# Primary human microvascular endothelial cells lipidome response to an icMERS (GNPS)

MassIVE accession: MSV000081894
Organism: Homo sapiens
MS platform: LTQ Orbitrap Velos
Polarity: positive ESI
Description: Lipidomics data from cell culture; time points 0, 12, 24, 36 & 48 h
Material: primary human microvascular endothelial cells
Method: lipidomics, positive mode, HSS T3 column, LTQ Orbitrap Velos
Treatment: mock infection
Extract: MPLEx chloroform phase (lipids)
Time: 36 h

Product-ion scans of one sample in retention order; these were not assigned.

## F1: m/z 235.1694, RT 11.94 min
97.1011(412)
123.0443(488)
135.0808(493)
137.0601(637)
147.0808(603)
151.0758(2052)
161.0966(724)
165.0914(3015)
175.1122(541)
179.1072(1315)
193.1229(488)
207.1748(382)
217.1593(877)
235.1697(9999)

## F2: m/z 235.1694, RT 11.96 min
69.0555(768)
113.0857(1109)
135.1760(981)
137.0916(1257)
149.0909(1269)
151.1271(4497)
161.1552(1675)
165.1014(7343)
177.1942(846)
179.1388(5380)
189.1883(1545)
193.1458(2250)
207.2247(1963)
217.1922(9999)

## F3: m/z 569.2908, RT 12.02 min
135.0440(3003)
173.1886(584)
265.1064(1528)
283.2124(643)
285.1281(6327)
325.1609(6030)
327.1877(2380)
486.3382(954)
496.7339(576)
497.5408(1285)
551.3511(925)
552.3724(660)
560.2703(9999)
560.9750(2729)

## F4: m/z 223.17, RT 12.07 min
109.1279(586)
113.1222(423)
139.1796(912)
147.1759(452)
149.1795(1130)
153.0931(1127)
163.2096(771)
165.1617(964)
167.1434(1033)
177.1875(809)
181.1967(501)
187.1480(787)
195.2030(482)
205.1170(9999)

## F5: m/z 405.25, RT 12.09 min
169.1568(365)
170.1307(1200)
303.2340(9999)
375.2896(8427)
387.3577(542)

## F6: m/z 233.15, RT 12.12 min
107.0363(1701)
111.1060(835)
121.1200(649)
123.1375(915)
135.0688(9999)
137.1577(1389)
149.0889(4650)
163.1275(8051)
175.1915(1001)
177.1533(5673)
187.2216(591)
191.2295(2907)
205.1740(3127)
215.1443(5956)

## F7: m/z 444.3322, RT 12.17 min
121.0649(3703)
133.0861(5903)
147.0806(741)
165.0912(5268)
177.1125(978)
209.1176(2644)
227.1281(695)
233.1904(1941)
271.1546(648)
277.2165(3271)
315.1804(9999)
321.2422(275)
427.3058(1105)

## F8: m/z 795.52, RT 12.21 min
121.0649(2334)
131.0704(1034)
133.0861(9999)
147.0806(2240)
149.0963(825)
165.0913(2385)
175.0973(527)
177.1124(2236)
191.1067(838)
209.1168(628)
233.1902(6918)
247.2063(495)
259.2062(873)
277.2164(9467)

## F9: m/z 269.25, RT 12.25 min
95.1020(715)
109.1040(3435)
123.1034(3791)
127.0876(3962)
137.1239(2372)
149.0980(928)
151.1299(746)
163.1503(1265)
177.1663(1011)
191.1375(1273)
207.2253(563)
213.2079(619)
233.1934(9999)
251.1878(5585)

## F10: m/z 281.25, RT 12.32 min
123.1470(1061)
150.0793(464)
151.1187(854)
165.1378(475)
179.2109(712)
205.1384(998)
206.1189(1229)
207.1352(3327)
223.2517(1487)
225.1970(723)
235.2180(888)
245.2350(3413)
263.2136(9999)
264.2773(611)

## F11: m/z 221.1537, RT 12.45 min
99.0689(1356)
123.1442(1174)
133.0961(995)
137.1594(929)
147.1656(467)
149.1036(1573)
151.1557(1820)
161.1082(672)
163.2142(1334)
165.1128(3767)
177.2040(1410)
179.2252(1009)
193.1985(378)
203.2164(9999)

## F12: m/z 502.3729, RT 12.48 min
359.2094(245)
361.2972(1466)
373.2060(1127)
454.8679(348)
484.4629(648)
485.3774(9999)
493.8456(721)

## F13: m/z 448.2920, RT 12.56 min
99.1140(251)
141.1249(280)
289.0204(293)
290.2178(368)
308.2863(219)
341.8387(333)
390.2063(9999)
393.1560(304)
403.2991(236)
413.2242(455)
430.2620(1197)
431.2818(1077)
439.2467(329)
439.9716(1738)

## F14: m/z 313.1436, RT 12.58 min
91.0584(2605)
135.1223(3020)
149.1031(3176)
183.1358(619)
191.0850(5571)
205.0366(9999)
239.1923(1210)
253.2863(587)
257.0700(855)
267.2634(501)
277.3325(600)
284.3468(1981)
285.2516(770)
295.2234(2861)

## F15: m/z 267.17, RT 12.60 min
98.9841(9999)
109.1013(365)
123.1169(265)
155.0471(1559)
209.1905(795)
211.1098(568)
225.2218(572)
249.2219(246)

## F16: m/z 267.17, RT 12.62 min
99.0109(882)
123.1258(261)
155.0153(2248)
191.2104(202)
209.2496(1048)
211.0963(9999)
231.2217(864)
249.2132(1976)

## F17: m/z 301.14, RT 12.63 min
135.0801(107)
140.1437(2805)
141.1473(329)
149.0600(312)
187.1120(177)
217.1231(153)
240.2312(84)
243.1762(101)
245.0783(100)
259.1692(88)
263.7337(1039)
264.2355(572)
283.2074(125)
301.1416(9999)

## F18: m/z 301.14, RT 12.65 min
140.1831(9999)
141.1301(2448)
149.1779(1983)
201.2087(1612)
215.2582(1177)
240.2589(1406)
243.2744(2461)
245.0665(4052)
255.2934(2517)
259.2154(1286)
264.0235(3984)
283.2043(9818)
284.2046(1605)
292.1199(1511)

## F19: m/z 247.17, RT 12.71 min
125.0963(346)
135.0807(649)
149.0600(1109)
149.0963(486)
159.0808(298)
163.1121(1410)
173.0965(753)
175.1121(300)
177.0914(1222)
191.1070(1250)
201.1279(1052)
219.1381(457)
229.1592(1784)
247.1697(9999)

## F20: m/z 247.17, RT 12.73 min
107.0547(7177)
124.1678(1193)
125.1510(552)
135.1595(1235)
149.1165(2121)
151.1162(991)
175.1775(474)
177.1955(4231)
189.2070(822)
191.2000(5912)
201.1932(576)
205.2073(1182)
219.2258(1474)
229.2555(9999)

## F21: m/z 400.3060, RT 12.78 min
98.9839(1286)
101.0956(1313)
102.0994(629)
121.0655(937)
124.9997(741)
143.0106(2368)
165.0917(944)
199.0732(9999)
200.0769(5117)
271.1542(2973)
299.1606(999)
300.1662(2522)
372.2168(523)
400.3110(1538)

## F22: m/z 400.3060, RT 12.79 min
199.1341(339)
200.1510(233)
299.2044(1105)
300.1805(2347)
382.4015(392)
383.2825(9999)

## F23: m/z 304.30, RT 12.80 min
91.0618(2278)
150.1703(351)
182.0995(402)
212.2551(9999)
220.1350(803)
234.2664(959)
244.2369(1157)
246.0809(365)
248.1634(564)
258.2840(525)
260.2314(384)
276.1738(537)
286.2227(3237)
287.1795(2529)

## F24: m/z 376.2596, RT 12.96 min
99.0911(950)
157.0667(984)
259.0992(1138)
274.1438(2567)
275.1689(2315)
291.1509(4137)
292.2102(2913)
293.1808(8193)
302.2137(2822)
318.2918(1472)
319.1643(1075)
341.2465(1374)
358.2555(9999)
359.1219(6512)

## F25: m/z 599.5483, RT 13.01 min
140.1345(614)
348.3754(521)
460.4687(6318)
461.4722(344)
487.4890(9999)
488.4318(617)
581.6125(480)
582.4537(314)

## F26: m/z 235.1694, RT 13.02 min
95.0855(646)
123.0444(525)
135.0808(710)
137.0601(700)
147.0808(894)
149.0965(352)
151.0758(2881)
161.0965(889)
165.0914(3740)
175.1120(544)
179.1071(1382)
193.1227(468)
217.1594(994)
235.1697(9999)

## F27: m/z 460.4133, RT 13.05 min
140.1011(1007)
227.2389(978)
321.2439(3000)
347.3469(752)
348.2781(9999)
349.1715(1377)
397.2317(339)
404.1952(699)
407.1343(545)
415.3271(356)
425.2480(749)
442.3449(1099)
443.2876(5932)
451.5432(294)

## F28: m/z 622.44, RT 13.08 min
121.0648(2339)
133.0861(9999)
134.0893(3215)
135.0900(1351)
147.0805(1334)
165.0912(2910)
166.0944(1716)
177.1122(2275)
233.1907(3286)
234.1937(2470)
235.1971(1257)
277.2166(5483)
278.2199(5566)
279.2229(3640)

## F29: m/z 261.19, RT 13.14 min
89.0822(837)
139.0826(908)
149.0704(1946)
163.0787(1208)
177.2015(3423)
187.1863(698)
191.0899(9999)
201.1882(1153)
203.2087(1894)
205.2295(1673)
215.1898(726)
233.1256(655)
243.1836(8295)
244.1747(626)

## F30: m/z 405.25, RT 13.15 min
169.1599(496)
170.1650(1941)
303.1930(9999)
303.8264(391)
375.2573(8935)
387.2387(580)

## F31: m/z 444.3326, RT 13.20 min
121.0651(3747)
133.0863(5654)
147.0807(638)
165.0914(5634)
177.1127(1099)
209.1178(2544)
227.1283(602)
233.1907(1833)
271.1547(660)
277.2169(3293)
315.1808(9999)
321.2425(283)
427.3063(1001)

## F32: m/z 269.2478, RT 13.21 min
95.0855(2988)
109.1013(9999)
111.1169(2961)
123.1171(9267)
127.1120(3537)
135.1171(2274)
137.1329(5698)
149.1329(4467)
151.1486(2549)
163.1486(3979)
177.1643(2290)
191.1801(5190)
233.2269(3850)
269.2468(6552)

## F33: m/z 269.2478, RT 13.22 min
109.1111(3642)
123.1332(3735)
127.1176(3718)
137.1375(2330)
151.1909(667)
163.1725(1422)
165.2047(688)
177.1853(1010)
191.1990(1361)
193.1720(812)
207.1923(629)
225.2395(734)
233.2422(9999)
251.2149(4638)

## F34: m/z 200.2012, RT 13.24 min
74.0491(754)
100.1311(1382)
102.9218(1380)
112.1013(477)
116.1472(834)
130.0907(627)
140.0746(3559)
141.1024(1181)
159.1796(3413)
183.1775(9999)

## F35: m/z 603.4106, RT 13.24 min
93.0699(521)
95.0854(712)
119.0497(642)
121.0650(6835)
133.0862(7162)
135.0809(702)
147.0807(3711)
149.0965(1092)
163.1121(771)
165.0912(2944)
177.1134(615)
177.1275(747)
233.1904(9999)
277.2167(6410)

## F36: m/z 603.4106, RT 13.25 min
133.0791(1636)
177.0565(1935)
221.1248(1279)
265.1716(1205)
277.1861(4738)
279.1689(1169)
303.2397(1070)
321.2296(5673)
491.3185(9999)
503.2656(1892)
515.3828(2450)
559.5116(3933)
585.2469(2291)
594.5485(1543)

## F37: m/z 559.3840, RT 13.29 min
121.0650(5029)
131.0708(448)
133.0862(9999)
147.0808(2434)
149.0962(895)
163.1120(487)
165.0914(5009)
177.1127(1891)
191.1073(513)
209.1177(1435)
233.1905(8363)
259.2056(595)
277.2167(9784)
359.2062(476)

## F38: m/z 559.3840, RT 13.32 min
133.1088(1383)
177.1279(1361)
221.1094(700)
235.1058(1146)
255.1017(1039)
277.2373(5888)
321.2817(2512)
323.2311(608)
359.2395(766)
447.2809(9999)
471.3630(2895)
514.4078(1341)
515.4163(1860)
541.4354(702)

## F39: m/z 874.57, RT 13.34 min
227.1754(3205)
359.3450(216)
631.4449(242)
689.8195(255)
813.6323(304)
814.6169(494)
856.9943(1018)
857.6590(9999)

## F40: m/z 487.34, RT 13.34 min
121.0648(356)
133.0861(1465)
140.1438(419)
165.0916(1092)
177.1131(457)
209.1181(792)
271.1539(219)
277.2169(701)
315.1805(9999)
321.2455(200)
374.3040(218)
427.3061(3759)

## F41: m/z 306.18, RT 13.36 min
91.0540(303)
92.0575(154)
212.2379(317)
213.2414(700)
222.1242(473)
223.1082(323)
306.1819(9999)

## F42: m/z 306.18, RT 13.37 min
91.1122(1382)
166.2096(1132)
180.2082(2212)
183.1917(4069)
184.1900(4596)
194.0234(1681)
212.1734(2770)
222.1330(5276)
223.1091(9999)
246.2618(931)
260.2691(1158)
271.1400(1063)
288.2690(9728)
289.2220(2597)

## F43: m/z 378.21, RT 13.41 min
97.1283(1125)
99.1257(1372)
111.1289(1495)
123.1641(1560)
228.2754(1312)
303.2622(2005)
304.2279(4062)
305.2593(986)
320.3326(887)
342.4134(1169)
343.2711(905)
346.3788(1121)
360.2817(9999)
361.3474(3669)

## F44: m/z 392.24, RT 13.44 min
289.1803(359)
290.1825(1591)
306.1823(1928)
307.1850(5996)
308.1954(9999)
309.1716(236)
374.2442(5074)

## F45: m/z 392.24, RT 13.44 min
289.1655(446)
290.2188(1361)
306.1865(523)
307.2070(1733)
308.1935(4121)
309.1777(536)
364.2704(228)
374.2534(9999)
375.0532(410)

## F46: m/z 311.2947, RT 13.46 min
95.1094(2479)
109.1281(4709)
123.1257(3335)
127.1109(1479)
137.1291(2193)
165.1649(4277)
179.1789(2273)
191.2032(2400)
205.1832(1311)
233.2451(2370)
251.2111(1257)
255.1341(2385)
275.2984(8651)
293.2709(9999)

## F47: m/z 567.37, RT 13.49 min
123.1170(487)
166.1595(267)
202.1079(2771)
227.2011(171)
284.1864(367)
324.2172(500)
327.2290(286)
367.2594(247)
385.2705(158)
445.2556(288)
485.2863(7240)
511.3014(340)
567.3652(9999)

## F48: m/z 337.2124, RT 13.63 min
177.1866(557)
191.1875(770)
195.1911(595)
209.1525(840)
263.2461(554)
279.3243(496)
281.1376(2428)
283.2649(559)
291.3361(533)
301.2704(1852)
302.3582(523)
309.2136(821)
319.3067(9999)
320.3238(2151)

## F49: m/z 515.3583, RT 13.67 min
133.0580(826)
177.1780(760)
209.0773(610)
221.0887(313)
277.2271(1771)
279.1490(494)
303.2834(365)
315.1382(663)
321.2193(3081)
359.2092(323)
403.2286(9999)
409.2155(306)
427.3153(626)
471.3382(595)

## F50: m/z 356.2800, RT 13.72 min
121.0649(3650)
123.1166(299)
133.0861(1618)
139.0755(469)
165.0913(5844)
209.1170(504)
227.1283(9999)
232.0824(524)
268.2067(970)
287.1356(323)
288.1423(481)
320.2560(3735)
338.3062(637)
356.2827(9540)

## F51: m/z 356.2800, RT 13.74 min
227.0697(9999)
268.1583(349)
300.1702(276)
320.3296(657)
339.2706(5781)

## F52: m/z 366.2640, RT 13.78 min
226.2823(439)
240.2774(290)
254.2418(289)
297.2061(368)
305.2712(252)
306.3328(532)
308.2590(807)
310.2484(374)
320.3182(387)
321.3994(556)
330.4116(774)
331.4126(1571)
348.3105(9999)
349.4199(5649)

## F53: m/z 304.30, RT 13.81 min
91.0959(1860)
127.1134(217)
147.0246(310)
150.1144(217)
212.2016(9999)
227.1678(382)
230.2056(258)
244.2589(222)
247.8726(279)
276.1886(375)
286.2907(1633)
287.2076(2673)

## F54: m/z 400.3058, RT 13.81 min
98.9840(1399)
101.0959(1255)
102.0995(516)
121.0648(509)
124.9996(582)
143.0107(2812)
164.1497(379)
165.0900(1029)
199.0732(9999)
200.0770(5019)
243.0989(529)
271.1536(1622)
299.1624(1263)
300.1660(2071)

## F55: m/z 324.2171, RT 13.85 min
268.0551(300)
278.1351(309)
279.1811(9999)
288.2382(316)
289.3228(355)
305.2847(220)
306.2590(1479)
307.2702(3042)

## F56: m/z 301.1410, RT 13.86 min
123.1166(86)
140.1436(3401)
141.1471(567)
149.0603(268)
217.1227(142)
245.0798(139)
263.7339(991)
264.2352(646)
264.7347(109)
283.2044(85)
291.7656(95)
301.1416(9999)

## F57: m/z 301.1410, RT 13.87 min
149.1139(1136)
201.1925(1446)
215.2221(809)
217.1632(1953)
219.1351(722)
227.1987(790)
243.2846(1150)
243.9811(580)
245.1661(1730)
255.2126(1576)
264.0021(9999)
283.2449(8598)
291.9919(3652)
292.8073(702)

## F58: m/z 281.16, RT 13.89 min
123.0924(450)
149.1499(1329)
150.0463(1180)
151.0443(1701)
205.1268(2472)
206.0836(4299)
207.0886(9999)
221.0703(468)
223.2351(1401)
225.1620(446)
235.1825(832)
245.2569(2372)
263.2328(7538)
264.3113(408)

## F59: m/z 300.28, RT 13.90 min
123.1170(100)
140.1437(4397)
141.1469(276)
239.2373(96)
263.7338(1518)
264.2346(450)
291.7650(130)
292.2654(93)
300.2782(9999)

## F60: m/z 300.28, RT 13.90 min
140.1415(9999)
199.1161(242)
240.2017(202)
244.1311(619)
264.3080(1481)
282.3062(1337)
283.2378(1776)
291.9531(2129)

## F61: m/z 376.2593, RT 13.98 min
157.0990(1199)
259.3008(1240)
274.2317(1761)
275.2803(1411)
291.2176(2446)
292.2537(2645)
293.2892(5444)
302.2455(3120)
313.3098(766)
318.2830(1337)
320.3671(769)
341.2949(1358)
358.2772(9999)
359.2164(5491)

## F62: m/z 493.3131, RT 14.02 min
375.2013(1028)
380.3822(1559)
391.3474(914)
392.4760(3000)
405.3408(1077)
406.4272(1349)
419.3692(1200)
431.2776(1155)
433.4409(2237)
435.3964(1055)
447.3222(943)
448.3315(1252)
475.4271(9999)
476.3328(4804)

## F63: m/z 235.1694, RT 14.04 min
95.0855(682)
123.0443(413)
135.0808(662)
137.0600(662)
147.0807(997)
149.0965(373)
151.0757(2707)
161.0965(915)
165.0914(3769)
175.1121(633)
179.1072(1262)
193.1228(419)
217.1593(993)
235.1697(9999)

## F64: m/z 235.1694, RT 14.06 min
97.0719(1706)
111.1256(923)
113.1491(883)
123.1266(1159)
135.1105(1166)
137.0671(1315)
151.0987(5195)
161.1891(1205)
165.1067(4165)
177.1323(1098)
179.0721(3388)
189.1699(904)
193.1799(1044)
217.1579(9999)

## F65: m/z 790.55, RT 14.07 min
133.0862(1380)
177.1126(422)
227.2011(9999)
255.2327(247)
605.5508(1231)

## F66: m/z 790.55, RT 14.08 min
227.1680(3269)
271.2844(307)
359.2678(486)
547.3978(226)
591.4809(230)
605.5856(9999)
685.5757(226)
772.5829(672)
773.5740(8891)

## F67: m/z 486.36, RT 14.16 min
292.2151(576)
315.3143(1919)
357.3492(805)
359.3180(1297)
360.2756(1907)
374.3706(664)
383.3676(568)
399.2681(9999)
423.4172(655)
441.3246(4357)
451.4497(660)
468.4578(1401)
469.3969(4006)
477.3719(929)

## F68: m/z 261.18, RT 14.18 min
107.0786(3298)
135.0754(1318)
149.1540(2373)
163.1556(1183)
177.0920(5322)
187.1829(1016)
191.1106(6450)
201.1943(1039)
203.1252(1349)
205.2293(2357)
217.2729(1031)
219.2400(950)
233.1862(936)
243.2031(9999)

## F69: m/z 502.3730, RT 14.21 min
361.3220(2279)
373.2191(1459)
484.5024(920)
485.4135(9999)
486.1028(252)
493.9224(926)

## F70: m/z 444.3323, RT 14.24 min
121.0650(3486)
133.0863(5263)
147.0808(636)
165.0914(5283)
177.1127(1084)
209.1178(2514)
227.1284(692)
233.1906(1727)
271.1550(651)
277.2168(2932)
315.1807(9999)
321.2430(314)
427.3059(1015)

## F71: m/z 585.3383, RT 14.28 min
159.0511(488)
216.0817(7743)
242.2065(211)
255.0822(211)
298.2179(1039)
324.2087(295)
331.2611(380)
371.2251(9999)
397.3114(268)
416.2329(388)
453.3963(272)
538.3502(941)
567.5339(360)
568.5359(474)

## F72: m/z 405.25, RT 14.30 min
169.1499(366)
170.1260(1205)
303.1706(9999)
375.2191(8168)
375.9293(233)
387.2625(491)

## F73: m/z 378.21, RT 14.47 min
123.0804(4121)
124.0846(1966)
304.2318(9999)
360.2886(2251)
374.2162(1517)

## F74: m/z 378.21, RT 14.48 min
97.1359(1122)
99.0813(1758)
113.1317(1971)
115.1298(1450)
141.1762(1482)
303.3112(1137)
304.2799(3879)
320.0987(1994)
332.3224(1169)
333.4105(1744)
343.3525(1406)
346.3485(2414)
360.2621(9999)
361.2766(6147)

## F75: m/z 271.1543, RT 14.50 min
93.0698(756)
121.0650(9999)
133.0863(1357)
147.0808(670)
165.0914(3374)
209.1178(375)

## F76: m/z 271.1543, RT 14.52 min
89.0928(3711)
121.1194(1293)
133.0952(2983)
147.0956(246)
163.1766(258)
165.1033(9999)
177.1371(3242)
183.1982(1806)
209.1304(5302)
215.1352(255)
227.1722(1043)
253.2447(1781)

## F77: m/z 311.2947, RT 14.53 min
95.1117(2553)
109.1248(4875)
123.0933(4057)
125.1195(1341)
127.1168(1626)
137.1109(2844)
151.1407(9999)
165.1656(4831)
179.1664(2219)
191.1971(3203)
205.2474(1548)
233.2314(2486)
275.2460(8617)
293.2174(9560)

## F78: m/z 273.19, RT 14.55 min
135.0490(1137)
147.1517(1980)
149.1681(814)
159.2071(655)
167.1178(1593)
177.1747(641)
189.1302(1009)
199.1636(920)
203.0504(738)
215.1714(822)
217.1557(1673)
231.1923(603)
245.2983(1701)
255.1452(9999)

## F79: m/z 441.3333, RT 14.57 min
133.0606(503)
209.1555(319)
309.2721(328)
315.1776(9999)
334.6560(1246)
335.2881(396)
367.3708(399)
381.2585(648)
383.3326(402)
385.2907(309)
391.6833(294)
423.3623(1460)
424.3693(568)
432.7475(713)

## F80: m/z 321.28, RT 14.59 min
109.1283(710)
123.1062(981)
149.1614(1033)
151.1862(883)
179.2054(843)
193.1451(652)
209.1775(1329)
233.2852(818)
251.2340(737)
261.2712(738)
263.2531(1069)
265.1876(760)
285.2981(1310)
303.2538(9999)

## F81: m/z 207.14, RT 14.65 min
109.9204(773)
121.0977(1556)
123.1549(5849)
125.1313(1180)
149.1461(4978)
150.1569(204)
151.1160(5644)
161.1208(1385)
163.1840(4726)
165.1492(4543)
177.1988(318)
179.0949(2145)
189.1336(9999)
190.2392(599)

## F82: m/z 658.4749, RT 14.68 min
227.2043(3603)
359.2079(340)
640.9374(1183)
641.5736(9999)

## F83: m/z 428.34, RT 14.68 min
102.0917(218)
121.0648(1291)
132.1014(231)
133.0865(975)
165.0912(2605)
177.1132(294)
183.1014(265)
209.1174(804)
233.1908(308)
271.1544(9999)
277.2173(847)
299.1517(355)
383.2775(274)
428.3403(1795)

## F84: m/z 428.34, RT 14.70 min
269.3156(226)
271.1699(7558)
299.0975(3332)
315.1782(321)
316.2988(860)
340.8430(391)
365.3788(512)
383.2724(9999)
384.2430(230)
393.3060(826)
410.4400(1008)
411.3268(3044)

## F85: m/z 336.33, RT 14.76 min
142.1526(248)
170.2148(230)
198.2546(411)
221.2634(349)
226.1506(359)
238.2401(341)
240.2663(499)
252.2727(377)
254.2391(309)
280.2476(388)
291.3272(570)
301.3078(3383)
318.3861(1276)
319.3028(9999)

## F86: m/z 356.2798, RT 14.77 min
121.0649(3708)
133.0862(1822)
139.0755(683)
147.0809(304)
165.0913(5468)
209.1178(499)
227.1283(9999)
268.2049(206)
320.2562(634)
356.2830(2148)

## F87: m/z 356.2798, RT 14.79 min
227.1303(9999)
320.2951(233)
338.4017(1097)
339.2012(5834)

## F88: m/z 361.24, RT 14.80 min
149.1056(1051)
203.1762(824)
261.1668(9652)
269.2954(1305)
291.2183(692)
303.2477(761)
305.2486(1102)
315.3418(1876)
319.2361(679)
325.3506(1372)
331.3843(699)
333.3466(796)
343.2336(9999)
344.1961(1573)

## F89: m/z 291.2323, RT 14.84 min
89.1138(1774)
133.1043(2284)
147.1436(525)
149.1532(218)
151.1086(9999)
167.2190(203)
179.2311(234)
229.2317(1913)
235.1930(395)
245.2381(940)
247.2421(301)
255.2191(915)
273.2191(7885)
274.2731(257)

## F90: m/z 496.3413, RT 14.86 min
104.1331(466)
184.0685(3479)
478.4025(9999)
479.3831(1265)

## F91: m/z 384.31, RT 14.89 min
227.1174(9999)
255.2139(9320)
261.2198(825)
262.1930(1238)
271.1899(1438)
272.1623(3335)
321.2875(717)
324.3271(1555)
339.2592(6816)
348.3307(1289)
349.3098(1289)
352.2496(779)
366.2317(4558)
367.2637(6279)
